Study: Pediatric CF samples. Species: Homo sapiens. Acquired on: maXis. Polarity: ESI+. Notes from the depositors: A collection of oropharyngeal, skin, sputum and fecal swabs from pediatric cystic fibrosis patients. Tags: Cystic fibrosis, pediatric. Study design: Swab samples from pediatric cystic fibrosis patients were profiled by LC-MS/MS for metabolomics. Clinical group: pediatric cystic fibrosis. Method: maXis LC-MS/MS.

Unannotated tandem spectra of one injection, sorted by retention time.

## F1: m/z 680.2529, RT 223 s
strong (>30%): 337.1018 365.1341
medium (5-30%): 338.1055 366.1371

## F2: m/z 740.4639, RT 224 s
strong (>30%): 89.0531 133.0807 177.1094 723.4315 740.4567
medium (5-30%): 131.0707 134.0863 175.0928 221.1353 233.0770 314.0506 376.9109 397.0795 397.2392 425.9885 456.1022 466.0773 503.3009 529.3265 619.1912 645.7092 724.4471

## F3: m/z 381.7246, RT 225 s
strong (>30%): 89.0532 133.0822 149.0594 177.1086 215.0240 269.0831 321.1201 359.6847
medium (5-30%): 105.0281 174.0662 197.0097 210.1090 219.1747 233.0696 234.0733 251.0774 261.1059 277.0923 283.1738 359.1802 375.1989 380.1573

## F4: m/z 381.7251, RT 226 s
strong (>30%): 89.0553 102.0608 133.0799 149.0546 177.1093 215.0164 251.0696 261.1310 277.0955 379.2018
medium (5-30%): 109.0731 163.0539 209.1082 231.0708 270.1676 282.1017 285.0465 285.1183 317.1310 327.1041 358.1690 359.1757

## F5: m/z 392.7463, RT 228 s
strong (>30%): 89.0545 133.0817
medium (5-30%): 98.9696 109.0962 136.0872 140.0412 145.0640 155.0594 166.0746 177.1084 188.0964 211.1149 215.0173 223.0733 239.0045 240.0801 242.1070 246.0374 281.1188 315.0786 321.1463 347.1628

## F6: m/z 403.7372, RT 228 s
strong (>30%): 133.0809 177.1109 381.1974
medium (5-30%): 89.0551 131.0641 146.0933 163.0799 166.0840 221.1366 240.1103 265.1600 283.1716 293.0748 303.1359 315.0822 330.1119 331.1110 349.1819 382.1952 383.1443 384.1511 393.2022

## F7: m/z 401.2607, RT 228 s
strong (>30%): 133.0835 177.1088 330.1041 337.1014 383.1480
medium (5-30%): 89.0547 167.0713 205.0979 217.0838 221.1354 251.0769 279.0992 283.1699 289.1176 291.1005 308.0998 315.0877 343.1158 365.1520 368.1232 384.1493 399.3065

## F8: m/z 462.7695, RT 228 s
strong (>30%): 89.0573 133.0814 145.0797 166.0892 177.1072 261.1223 283.1717 349.1813 393.2088 449.2344
medium (5-30%): 189.1061 195.1195 205.0767 235.0966 236.0819 259.1233 305.1602 315.1452 365.1384 415.2616 419.2219 437.2362

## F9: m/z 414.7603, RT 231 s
strong (>30%): 89.0563 133.0824 166.0790 177.1096 221.1392 233.0761
medium (5-30%): 87.0377 155.0935 159.0114 176.0985 178.1076 191.0745 193.1070 199.1195 210.1101 211.1279 211.1686 239.1434 265.1639 283.1692 299.0699 347.1580

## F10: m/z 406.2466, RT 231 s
strong (>30%): 133.0814 177.1068 272.1440
medium (5-30%): 85.0267 89.0559 102.0633 134.0644 151.0381 161.0586 205.1337 213.1238 225.0995 225.1426 239.1492 247.1168 266.0365 273.1484 291.1275 293.6785 301.0729 385.0910 389.0871

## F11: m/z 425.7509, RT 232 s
strong (>30%): 89.0553 133.0802 177.1066
medium (5-30%): 102.0631 144.0712 171.1099 178.1105 180.0995 180.9863 198.1839 216.0657 221.1353 222.1524 225.1453 230.0990 244.1490 259.1084 283.1733 304.1653 309.1884 329.1797 347.1639

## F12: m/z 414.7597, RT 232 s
strong (>30%): 133.0818 233.0759
medium (5-30%): 89.0542 124.0764 130.1412 163.1104 177.1062 187.1055 213.1510 215.1284 221.1373 224.0420 231.1000 233.1028 233.1381 234.0803 235.1244 243.1471 259.1195 293.1262 325.0553 399.0770

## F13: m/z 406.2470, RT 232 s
strong (>30%): 225.1461 272.1488
medium (5-30%): 89.0490 119.0686 146.0579 151.0731 168.0700 170.9974 189.0419 213.0960 220.1151 223.0861 223.1237 226.1494 233.0762 263.0826 273.1560 281.1203 322.1931 355.1285 381.6897 393.0714

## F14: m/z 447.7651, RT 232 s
strong (>30%): 89.0560 133.0815 177.1093 265.1393 267.1032 267.1537 283.1781 285.1112
medium (5-30%): 90.0591 102.0617 105.0307 113.0529 167.0909 195.1196 207.1039 234.0695 258.0880 263.0803 263.1143 268.1567 331.0320 365.0919

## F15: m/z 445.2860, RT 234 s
strong (>30%): 89.0556 133.0836 177.1077 261.1065
medium (5-30%): 102.0636 124.0777 131.0649 144.0750 146.0853 151.0954 163.0725 175.0916 195.1195 221.1341 233.0778 260.0686 262.1103 263.0706 263.1230 265.1352 283.1721 375.1926

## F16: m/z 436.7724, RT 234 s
strong (>30%): 133.0828 177.1092
medium (5-30%): 89.0571 135.0858 156.1367 178.1227 210.1089 219.1133 225.1440 239.1271 245.0682 247.0934 249.1478 257.0787 262.1208 263.0819 267.0492 283.1755 370.0786 381.1581 400.1844 435.2362

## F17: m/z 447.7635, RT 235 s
strong (>30%): 133.0818 205.1254 261.1043 263.1206 265.1376 267.1557 370.0804
medium (5-30%): 89.0540 134.0835 144.0733 146.0906 163.0741 166.0832 177.1117 233.0695 258.1037 263.0783 268.0943 276.1061 283.1704 371.0955 425.2241

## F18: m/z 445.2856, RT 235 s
strong (>30%): 133.0809 177.1071 261.1049 263.1217 265.1389 268.0913
medium (5-30%): 80.0499 89.0564 155.0982 176.0938 227.1569 233.0746 259.0908 262.1106 263.0746 266.1425 267.1537 283.1721 309.1978 337.1022 370.0918 371.0860

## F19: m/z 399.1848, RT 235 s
strong (>30%): 211.0826 229.0891 247.0994
medium (5-30%): 191.0687 193.0667 212.0813 213.0776 227.0560 230.0913 231.0905 245.0676 248.1022 263.0756 381.1746 399.1823
weak (<5%): 149.0593 203.1142

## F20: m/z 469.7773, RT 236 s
strong (>30%): 133.0817 177.1085
medium (5-30%): 89.0544 102.0664 124.0781 131.0654 144.0727 166.0882 178.1125 188.1008 195.1187 221.1393 232.1250 240.1106 261.1071 263.0750 265.1611 283.1714 309.1884 327.1903 432.0020 467.2536

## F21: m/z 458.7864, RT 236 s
strong (>30%): 133.0814 177.1081
medium (5-30%): 87.0396 89.0537 113.0534 124.0764 134.0850 146.0901 149.0559 155.0968 178.1088 188.0984 195.1219 199.1209 221.1339 263.0777 265.1597 283.1724 351.2025 415.1598 441.2646 457.2259

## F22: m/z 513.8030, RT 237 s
strong (>30%): 89.0555 133.0830 144.0730 177.1093
medium (5-30%): 102.0652 149.0587 150.0588 155.0969 156.1314 159.0990 163.0760 173.0706 176.0959 181.0469 183.1445 188.1041 221.1308 263.0786 265.1599 283.1641 284.1790 416.1426

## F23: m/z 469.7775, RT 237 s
strong (>30%): 89.0546 133.0814 177.1092
medium (5-30%): 87.0413 102.0645 131.0683 134.0819 144.0737 166.0481 166.0914 175.0975 195.0883 221.1355 233.0768 233.1149 261.1070 262.1291 268.0922 283.1684 331.1629 435.2194 467.2481

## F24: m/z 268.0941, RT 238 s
strong (>30%): 107.0438 135.0414 158.9955
medium (5-30%): 81.0674 95.0975 107.0798 114.0279 115.0522 134.0117 134.0626 134.9907 164.0407 178.0614 189.0276 192.0802 196.9881 207.0287 211.0544 229.0952 237.0257 247.0863 249.1389

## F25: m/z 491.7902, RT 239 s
strong (>30%): 89.0548 133.0822 177.1088
medium (5-30%): 87.0381 102.0631 134.0860 144.0738 164.1036 166.0870 178.1120 188.0995 195.1183 221.1346 239.1466 265.1611 283.1724
weak (<5%): 117.0880 155.0953 309.1866 337.1000

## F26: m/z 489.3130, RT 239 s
strong (>30%): 89.0557 133.0817 177.1087
medium (5-30%): 102.0624 134.0856 144.0730 164.1029 166.0832 175.0945 188.1002 221.1349 239.1434 283.1722
weak (<5%): 80.0494 124.0768 131.0671 265.1653 305.1537

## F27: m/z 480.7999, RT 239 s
strong (>30%): 89.0539 107.0451 133.0826 177.1088
medium (5-30%): 90.0617 108.0465 131.0659 133.0625 134.0859 144.0718 147.0798 155.0972 166.0823 178.1131 187.1092 221.1362 239.1437 281.1489 282.1501 283.1717 353.2139 479.2443

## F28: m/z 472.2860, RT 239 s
strong (>30%): 89.0544 133.0815 177.1098 233.0735 261.1061 263.1246
medium (5-30%): 80.0452 144.0742 146.0925 149.0588 155.0731 175.0903 178.1148 221.1378 234.0775 264.1303 265.1428 283.1720 301.0929 319.1102 469.2114 469.7582

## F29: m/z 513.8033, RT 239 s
strong (>30%): 133.0818 177.1096 221.1382 233.0806
medium (5-30%): 89.0544 105.0307 124.0798 134.0848 144.0663 149.0553 178.1150 188.0967 195.1161 232.1279 254.1400 262.1232 283.1673 285.1779 287.0258 303.1314 337.1003 433.1599

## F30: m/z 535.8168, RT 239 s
strong (>30%): 89.0555 133.0831 177.1096 221.1336 283.1727 323.1441 325.1960
medium (5-30%): 111.0722 144.0741 149.0942 159.1005 166.0894 175.0936 188.0968 210.1152 233.0753 307.1819 324.1411 326.1986 327.2054 337.1037 365.1394

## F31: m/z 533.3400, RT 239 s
strong (>30%): 133.0826 177.1101 221.1366 233.0770 325.1967
medium (5-30%): 89.0562 134.0848 166.0905 188.0986 192.0455 222.1395 223.1227 232.1255 265.1618 283.1735 321.1243 323.1457 337.1118 365.0240 524.8183 527.3003 531.2337

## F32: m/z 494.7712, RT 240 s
strong (>30%): 133.0814 177.1080 303.0274 494.7713
medium (5-30%): 89.0536 107.0453 133.0636 144.0746 178.1118 187.1152 267.0526 281.1457 283.0900 283.1747 285.0092 285.0623 301.0926 388.1054 459.1277 460.1382 491.7549 493.1758

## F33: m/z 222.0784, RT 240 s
strong (>30%): 105.0281 199.0428
medium (5-30%): 149.0557 163.0197 164.0220 181.0293 182.0325 189.0369 200.0440 201.0393 207.0447
weak (<5%): 208.0479

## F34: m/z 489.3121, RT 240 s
strong (>30%): 279.0693
medium (5-30%): 89.0547 133.0835 134.0835 145.0813 177.1052 188.1016 221.1337 233.0757 251.0723 269.0831 270.0867 279.1555 280.0715 281.0665 281.1354 283.1702 443.1543
weak (<5%): 279.0221 279.1266 297.0791 489.3095

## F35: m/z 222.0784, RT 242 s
strong (>30%): 105.0293 199.0413
medium (5-30%): 106.0317 149.0559 163.0216 181.0316 200.0418 201.0375 207.0491
weak (<5%): 145.0090 147.0486 189.0357

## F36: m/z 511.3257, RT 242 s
strong (>30%): 133.0815 177.1086 181.0464 233.0755
medium (5-30%): 87.0395 89.0531 134.0835 144.0743 155.0936 178.1108 199.0594 221.1317 234.0810 283.0221 283.1719 298.0215 303.1014 307.0314 316.0355 321.1103 326.1227 505.2867

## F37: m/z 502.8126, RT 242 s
strong (>30%): 233.0757 267.0517 285.0627 295.0477 313.0572
medium (5-30%): 133.0813 177.1091 215.0196 233.0316 249.0421 286.0659 291.1527 293.1288 295.1514 296.0552 299.0421 311.0773 314.0623 459.1306
weak (<5%): 146.0908 295.1049 501.2589

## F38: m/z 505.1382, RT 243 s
strong (>30%): 215.0199 267.0509 285.0619 295.0480 313.0565
medium (5-30%): 133.0824 160.9877 178.9988 197.0090 216.0260 217.0268 233.0308 233.0764 249.0422 268.0543 286.0621 293.1322 295.1496 296.0465 314.0664
weak (<5%): 249.1435 297.1264

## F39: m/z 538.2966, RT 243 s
strong (>30%): 538.2949
medium (5-30%): 89.0546 133.0824 177.1086 283.1732 535.2896 535.7896
weak (<5%): 117.0852 144.0736 166.0854 188.1006 210.1132 221.1340 232.1275 239.1443 265.1591 325.1963 331.0296 337.1022 349.0422 527.3026 536.2924

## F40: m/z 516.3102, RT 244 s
strong (>30%): 133.0835 177.1093 233.0760 305.1334
medium (5-30%): 89.0565 102.0622 124.0754 133.1085 144.0745 146.0936 152.0403 155.0948 191.1419 234.0774 266.1751 283.0250 283.1701 306.1375 307.1085 307.1520 321.1183 513.2722

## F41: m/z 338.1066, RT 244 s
strong (>30%): 105.0295 149.0536 160.9865 197.0088 215.0218
medium (5-30%): 106.0307 145.0143 161.9914 163.0249 178.9980 181.0361 199.0426 200.9993 207.0494 217.0204 219.0169 233.0304 249.0401 267.0512 285.0602 286.0665 336.1848

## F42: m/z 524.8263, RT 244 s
strong (>30%): 133.0811 177.1084
medium (5-30%): 87.0378 89.0553 144.0737 149.0580 151.0386 155.0989 177.1346 181.0463 185.0781 221.1339 233.0742 283.1730 313.1249 337.0959 463.2600 507.3071 522.3036 523.2635
weak (<5%): 239.1440 335.0504

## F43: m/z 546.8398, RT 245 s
strong (>30%): 337.1028
medium (5-30%): 133.0825 177.1092 233.0761 338.1068
weak (<5%): 89.0556

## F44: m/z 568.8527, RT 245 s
strong (>30%): 89.0562 133.0805 177.1101 337.1018
medium (5-30%): 80.0507 117.0873 124.0752 131.0679 166.0857 219.1250 221.1338 283.1712 285.0572 309.1915 338.1061 350.1868 371.2211 397.2401 415.2468 477.1095 535.2814 546.7687

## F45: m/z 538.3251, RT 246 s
strong (>30%): 89.0557 133.0820 177.1096
medium (5-30%): 90.0580 102.0642 105.0304 117.0900 124.0758 146.0884 149.0559 163.0651 283.1694 309.1750 325.1986 327.1988 337.0990 397.2515 399.1082 421.1439 510.3022 535.7776 536.2941

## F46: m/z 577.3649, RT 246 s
strong (>30%): 365.1342
medium (5-30%): 89.0548 133.0818 177.1098 221.1375 233.0755 261.1078 337.1026 366.1359 367.1409
weak (<5%): 283.1765

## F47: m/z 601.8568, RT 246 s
strong (>30%): 133.0827 177.1088
medium (5-30%): 89.0553 117.0887 131.0670 144.0744 166.0872 188.1009 210.1170 221.1335 261.1027 265.1685 276.1485 283.1726 309.1803 327.2035 337.1024 365.1348 391.1777 397.2324 593.8422 599.3799

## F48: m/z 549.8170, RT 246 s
strong (>30%): 337.1021
medium (5-30%): 133.0826 233.0755 338.1059
weak (<5%): 89.0554 177.1085 339.1078

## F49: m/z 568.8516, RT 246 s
strong (>30%): 133.0822 177.1079
medium (5-30%): 89.0534 102.0609 124.0732 131.0698 146.0916 166.0921 175.0911 199.1220 219.1227 221.1394 239.1433 265.1625 283.1763 309.0625 309.1882 327.0730 328.0801 337.1024 338.1050 471.1879

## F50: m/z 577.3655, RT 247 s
strong (>30%): 133.0818 177.1088 365.1337
medium (5-30%): 89.0545 117.0873 134.0850 144.0732 166.0877 175.0926 188.0985 199.1218 210.1140 221.1346 232.1274 233.0761 261.1065 265.1647 283.1725 327.1982 337.1032 366.1347 568.8557

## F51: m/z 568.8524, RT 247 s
strong (>30%): 89.0548 133.0827 177.1090 221.1376
medium (5-30%): 87.0405 90.0575 102.0643 124.0759 131.0690 134.0851 155.0939 175.0914 178.1145 222.1388 239.1472 243.1469 283.1741 309.1888 327.1974 337.0996 397.2385 567.3019

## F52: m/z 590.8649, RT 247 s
strong (>30%): 89.0552 133.0829 177.1099 337.1045
medium (5-30%): 117.0854 134.0871 155.0954 175.0947 178.1146 179.1265 193.1164 195.1213 221.1389 265.1667 277.0962 279.1286 279.1517 283.1740 353.2244 365.1379 366.1280 421.1509

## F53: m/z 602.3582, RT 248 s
strong (>30%): 133.0824 177.1091 365.1336
medium (5-30%): 89.0554 144.0732 155.0960 166.0859 175.0971 178.1119 188.0991 221.1347 232.1263 283.1718 309.1890 327.2009 441.2652 593.3436
weak (<5%): 190.1115 210.1159 261.1264 284.1927 331.1711

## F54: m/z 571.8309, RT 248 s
strong (>30%): 133.0831 177.1100 365.1328
medium (5-30%): 89.0542 166.0864 175.0909 188.0970 221.1374 233.0726 261.1075 265.1624 283.1720 337.1028 571.8319
weak (<5%): 131.0680 146.0927 178.1123 219.1205 353.2243

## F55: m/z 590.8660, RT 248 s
strong (>30%): 133.0820 177.1079
medium (5-30%): 87.0403 89.0551 175.0905 221.1363 239.1451 265.1586 277.1039 283.1692 327.1965 337.1012 353.2174 365.1343
weak (<5%): 124.0746 155.1004 178.1096 277.1374 381.1952

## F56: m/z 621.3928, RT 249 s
strong (>30%): 133.0818 177.1091
medium (5-30%): 89.0545 131.0655 134.0857 161.1121 166.0866 175.0925 188.1028 221.1363 222.1389 232.1293 243.1526 263.1454 283.1756 305.1645 307.1496 309.1862 327.1942 337.1003 365.1352 366.1408

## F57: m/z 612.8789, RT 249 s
strong (>30%): 133.0820 177.1106 221.1370
medium (5-30%): 89.0572 102.0611 151.0331 178.1133 199.1255 230.1517 283.1739 309.1903 317.0758 337.0995 369.2282 371.2324 397.2339 569.3128 579.3002 579.8116 582.2850 590.3275 610.3062

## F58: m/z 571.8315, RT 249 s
strong (>30%): 337.1041 365.1340
medium (5-30%): 89.0539 133.0823 177.1076 233.0767 261.1055 366.1356
weak (<5%): 175.0914 331.1514 507.2785

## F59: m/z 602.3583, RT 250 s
strong (>30%): 133.0819 177.1091 221.1370
medium (5-30%): 89.0550 134.0827 144.0706 146.0913 166.0877 175.0945 178.1149 188.1013 210.1142 219.1210 232.1263 239.1459 261.1057 265.1632 283.1729 365.1349 591.3729 593.3344 602.3563

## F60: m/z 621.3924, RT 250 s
strong (>30%): 133.0818 177.1093
medium (5-30%): 89.0550 144.0716 166.0875 178.1131 188.1011 199.1242 210.1134 219.1210 221.1363 233.0759 239.1437 254.1393 265.1642 277.1015 283.1747 309.1889 327.1967 337.1055 365.1354 612.8728

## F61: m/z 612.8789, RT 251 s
strong (>30%): 133.0823 177.1094 221.1365
medium (5-30%): 89.0554 124.0772 131.0653 134.0820 146.0898 155.0968 168.0997 199.1230 239.1426 265.1642 283.1732 309.1864 327.1928 353.2097 365.1317 366.1378 567.3011 611.3281
weak (<5%): 337.1043

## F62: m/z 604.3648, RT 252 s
strong (>30%): 133.0829 177.1104 365.1373
medium (5-30%): 89.0554 102.0645 124.0789 131.0642 155.0946 175.0922 188.1004 221.1319 263.1430 283.1687 309.0819 327.1916 337.1049 338.1087 366.1416 481.2549 485.1668 571.2921 602.3092

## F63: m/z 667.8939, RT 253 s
strong (>30%): 133.0821 177.1085 221.1359
medium (5-30%): 89.0545 131.0650 144.0741 166.0863 175.0929 178.1126 188.1013 210.1110 254.1396 265.1603 283.1735 309.1866 327.2017 353.2171 365.1381 656.9137 659.3708 659.8790 667.8963
